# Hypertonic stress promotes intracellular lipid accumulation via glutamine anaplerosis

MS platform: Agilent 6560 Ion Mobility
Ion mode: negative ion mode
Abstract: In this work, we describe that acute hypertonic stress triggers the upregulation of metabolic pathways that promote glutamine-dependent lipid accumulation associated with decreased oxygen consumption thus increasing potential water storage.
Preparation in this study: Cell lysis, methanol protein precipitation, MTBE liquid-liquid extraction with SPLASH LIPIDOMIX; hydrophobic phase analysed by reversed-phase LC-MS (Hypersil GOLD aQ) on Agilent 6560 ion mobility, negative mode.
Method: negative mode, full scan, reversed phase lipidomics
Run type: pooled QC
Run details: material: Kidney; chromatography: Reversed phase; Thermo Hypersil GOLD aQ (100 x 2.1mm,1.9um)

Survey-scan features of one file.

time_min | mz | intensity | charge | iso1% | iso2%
7.40 | 294.999 | 7.7e3 | - | - | -
7.42 | 377.008 | 8.7e3 | - | - | -
7.43 | 691.605 | 1.3e4 | 1 | 45 | -
7.43 | 317.004 | 1.0e4 | - | - | -
7.43 | 419.017 | 9.8e3 | - | - | -
7.45 | 305.006 | 9.2e3 | - | - | -
7.45 | 276.991 | 8.2e3 | - | - | -
7.45 | 229.008 | 7.8e3 | - | - | -
7.47 | 419.014 | 9.7e3 | - | - | -
7.47 | 411.017 | 9.7e3 | - | - | -
7.47 | 327.004 | 8.9e3 | - | - | -
7.47 | 267.002 | 8.5e3 | - | - | -
7.48 | 139.007 | 1.2e4 | - | - | -
7.48 | 286.999 | 1.1e4 | - | - | -
7.48 | 575.027 | 9.8e3 | - | - | -
7.50 | 387.201 | 1.2e4 | - | - | -
7.50 | 613.028 | 1.0e4 | - | - | -
7.50 | 371.010 | 1.0e4 | - | - | -
7.50 | 315.144 | 9.9e3 | - | - | -
7.50 | 317.160 | 9.7e3 | - | - | -
7.50 | 337.001 | 9.3e3 | - | - | -
7.50 | 731.040 | 9.2e3 | - | - | -
7.50 | 359.170 | 8.8e3 | - | - | -
7.50 | 245.102 | 8.7e3 | - | - | -
7.50 | 215.092 | 8.7e3 | - | - | -
7.50 | 403.196 | 8.5e3 | - | - | -
7.50 | 129.976 | 8.4e3 | - | - | -
7.50 | 347.008 | 8.0e3 | - | - | -
7.52 | 265.147 | 2.0e4 | - | - | -
7.52 | 297.153 | 1.6e4 | - | - | -
7.52 | 173.045 | 1.5e4 | - | - | -
7.52 | 155.071 | 1.4e4 | - | - | -
7.52 | 994.588 | 1.4e4 | 1 | 66 | -
7.52 | 373.185 | 1.2e4 | - | - | -
7.52 | 111.045 | 1.2e4 | - | - | -
7.52 | 185.081 | 1.2e4 | - | - | -
7.52 | 287.116 | 1.0e4 | - | - | -
7.52 | 1094.929 | 9.9e3 | - | - | -
7.52 | 431.227 | 9.8e3 | - | - | -
7.52 | 673.035 | 9.5e3 | - | - | -
